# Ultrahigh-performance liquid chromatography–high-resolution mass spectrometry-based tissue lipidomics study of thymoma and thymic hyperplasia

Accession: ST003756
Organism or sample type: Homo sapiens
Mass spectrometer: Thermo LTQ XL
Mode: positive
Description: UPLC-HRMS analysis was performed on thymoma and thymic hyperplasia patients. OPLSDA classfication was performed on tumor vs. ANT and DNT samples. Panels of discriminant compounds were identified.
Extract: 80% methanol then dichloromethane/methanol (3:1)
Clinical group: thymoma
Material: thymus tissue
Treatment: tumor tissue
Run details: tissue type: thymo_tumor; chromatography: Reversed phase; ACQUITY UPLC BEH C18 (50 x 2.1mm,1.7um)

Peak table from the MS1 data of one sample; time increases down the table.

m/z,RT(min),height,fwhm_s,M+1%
761.125,8.36,1.6e4,5,-
764.595,8.37,8.9e4,27,-
199.963,8.37,5.9e4,10,-
810.511,8.37,5.3e4,14,-
761.484,8.37,5.1e4,25,-
810.484,8.37,5.0e4,15,-
762.562,8.37,5.0e4,17,-
810.712,8.37,4.6e4,16,57
818.566,8.37,4.5e4,9,-
760.413,8.37,4.1e4,17,122
760.285,8.37,4.0e4,14,-
196.252,8.37,3.2e4,12,-
760.837,8.37,2.7e4,10,-
618.494,8.37,2.1e4,19,-
241.601,8.37,2.1e4,19,-
761.766,8.37,2.1e4,12,-
664.455,8.37,1.3e4,6,-
810.654,8.39,1.1e5,10,48
810.544,8.39,1.0e5,6,52
811.557,8.39,8.6e4,11,-
814.610,8.39,8.4e4,12,-
198.093,8.39,8.0e4,22,-
634.540,8.39,6.3e4,10,-
760.774,8.39,6.2e4,14,42
760.395,8.39,4.2e4,15,-
761.198,8.39,2.7e4,17,-
760.908,8.39,2.6e4,11,-
809.599,8.39,2.5e4,5,-
174.578,8.39,2.0e4,10,-
196.371,8.39,1.6e4,9,-
768.552,8.40,1.2e5,15,-
811.657,8.40,5.6e4,9,-
839.623,8.40,4.6e4,18,-
799.840,8.40,2.9e4,31,-
706.575,8.40,2.8e4,10,-
763.031,8.40,2.7e4,17,-
174.467,8.40,2.7e4,10,-
760.217,8.40,2.3e4,6,-
760.972,8.40,2.2e4,14,-
813.289,8.40,2.0e4,8,-
198.176,8.40,1.7e4,3,-
844.537,8.40,1.5e4,13,-
811.708,8.42,2.4e4,10,-
202.653,8.43,5.8e4,17,-
202.903,8.43,3.0e4,12,-
635.544,8.43,2.5e4,10,-
196.383,8.43,1.4e4,9,-
797.586,8.43,1.3e4,5,-
769.555,8.45,6.5e4,15,43
810.467,8.45,4.1e4,14,-
810.458,8.45,3.9e4,13,-
429.501,8.45,3.6e4,9,-
810.502,8.45,3.5e4,12,61
810.441,8.45,3.2e4,7,91
810.744,8.45,3.2e4,15,-
758.627,8.45,3.0e4,12,-
810.394,8.45,2.4e4,10,-
810.838,8.45,2.2e4,8,-
848.556,8.45,2.1e4,13,-
810.493,8.46,6.1e4,16,29
810.704,8.46,4.6e4,15,-
832.580,8.46,4.2e4,20,-
760.822,8.46,2.5e4,9,-
810.667,8.48,1.1e5,12,55
810.532,8.48,1.1e5,11,51
198.090,8.48,8.0e4,9,-
787.654,8.48,2.3e4,6,-
198.009,8.48,1.8e4,7,-
792.353,8.48,1.6e4,6,-
283.548,8.48,1.4e4,24,-
810.681,8.49,1.1e5,10,56
783.637,8.49,1.1e5,13,45
787.567,8.49,8.5e4,13,-
810.520,8.49,7.7e4,12,42
732.556,8.49,5.1e4,17,-
810.733,8.49,4.0e4,16,57
930.605,8.49,3.4e4,10,-
786.692,8.49,3.3e4,8,-
811.492,8.49,2.7e4,13,-
199.619,8.49,1.3e4,10,-
760.540,8.50,1.1e5,20,-
757.623,8.50,7.0e4,13,-
761.642,8.50,5.5e4,14,-
199.958,8.50,4.9e4,3,-
966.373,8.50,2.5e4,7,-
190.894,8.50,1.5e4,30,-
794.572,8.52,6.9e4,11,56
787.664,8.52,4.5e4,6,-
716.559,8.52,1.9e4,20,-
767.541,8.52,1.6e4,10,-
315.553,8.52,1.5e4,7,-
787.506,8.52,1.3e4,6,-
810.568,8.53,1.2e5,10,-
786.711,8.53,3.7e4,10,64
719.580,8.53,1.5e4,7,-
817.569,8.53,1.4e4,6,-
813.545,8.55,4.1e4,15,-
837.545,8.55,3.1e4,22,-
786.464,8.55,2.7e4,9,-
786.768,8.55,2.2e4,10,-
761.708,8.55,2.1e4,16,-
931.609,8.55,1.6e4,10,-
771.577,8.55,1.4e4,9,-
786.564,8.56,1.1e5,9,-
746.570,8.56,6.8e4,13,43
966.396,8.56,2.8e4,17,-
733.559,8.56,2.6e4,22,-
778.564,8.56,2.3e4,19,-
734.663,8.56,2.3e4,13,-
786.650,8.58,6.4e4,15,-
789.546,8.58,4.2e4,17,-
802.572,8.58,2.4e4,13,-
704.559,8.58,2.1e4,10,-
781.593,8.58,2.0e4,15,-
786.444,8.58,2.0e4,10,-
740.523,8.58,1.9e4,6,-
764.558,8.58,1.8e4,16,-
114.066,8.58,1.5e4,6,-
752.549,8.59,7.6e4,20,-
833.584,8.59,2.7e4,21,-
734.683,8.59,2.4e4,13,-
734.453,8.59,2.1e4,8,-
908.612,8.59,2.1e4,18,-
909.577,8.59,1.4e4,9,-
734.479,8.61,3.4e4,14,-
836.639,8.61,3.3e4,3,-
429.510,8.61,3.2e4,13,-
734.490,8.61,3.0e4,10,-
735.637,8.61,2.8e4,13,-
854.574,8.61,2.3e4,35,-
761.445,8.61,2.0e4,12,-
775.545,8.61,1.4e4,13,-
788.543,8.62,1.0e5,17,-
782.606,8.62,7.0e4,10,36
735.544,8.62,6.4e4,13,-
811.571,8.62,5.5e4,5,-
756.591,8.62,4.2e4,11,50
199.967,8.62,3.9e4,7,-
540.525,8.62,2.7e4,19,-
756.553,8.62,2.5e4,34,-
198.013,8.62,1.8e4,6,-
762.521,8.62,1.3e4,10,-
734.609,8.64,1.0e5,16,21
862.630,8.64,7.6e4,17,67
734.644,8.64,3.2e4,12,-
900.594,8.64,3.0e4,16,-
338.342,8.64,2.3e4,18,-
772.526,8.64,1.6e4,5,-
734.653,8.65,2.8e4,13,-
750.564,8.65,2.2e4,4,-
761.496,8.65,2.1e4,7,-
170.066,8.65,1.6e4,20,-
186.855,8.65,1.3e4,13,-
761.543,8.67,5.2e4,16,-
760.423,8.67,2.5e4,7,135
183.896,8.67,1.5e4,16,-
760.689,8.68,4.4e4,20,-
760.706,8.68,3.0e4,15,30
796.604,8.68,2.8e4,11,-
734.707,8.68,2.4e4,7,-
761.733,8.68,1.7e4,8,-
760.504,8.69,4.9e4,12,-
734.513,8.69,3.4e4,17,53
812.578,8.69,3.3e4,31,-
760.793,8.69,2.5e4,20,-
760.664,8.71,5.3e4,9,-
760.814,8.71,1.7e4,6,-
786.473,8.72,5.5e4,3,-
786.851,8.72,4.4e4,14,56
797.591,8.72,2.4e4,21,67
783.642,8.72,2.0e4,5,-
786.434,8.74,4.8e4,8,65
786.403,8.74,3.7e4,17,59
787.383,8.74,2.7e4,7,-
762.554,8.74,2.2e4,6,-
786.322,8.74,2.1e4,3,-
771.578,8.74,1.5e4,6,-
788.633,8.75,7.8e4,17,-
174.803,8.75,3.4e4,4,-
786.113,8.75,2.0e4,12,-
789.561,8.75,1.5e4,5,-
193.482,8.75,1.3e4,16,-
786.494,8.77,1.2e5,15,61
786.382,8.77,5.7e4,12,161
786.834,8.77,4.7e4,16,56
786.353,8.77,4.1e4,16,100
760.485,8.77,3.9e4,19,-
786.279,8.77,3.6e4,15,-
786.223,8.77,3.4e4,12,-
786.968,8.77,3.2e4,14,-
193.360,8.77,2.9e4,18,-
787.837,8.77,2.8e4,13,-
787.391,8.77,2.7e4,7,168
786.195,8.77,2.7e4,10,-
787.029,8.77,2.5e4,11,85
787.010,8.77,2.4e4,5,-
315.561,8.77,1.6e4,19,-
789.134,8.77,1.3e4,5,-
808.582,8.78,1.2e5,34,-
786.709,8.78,1.2e5,17,34
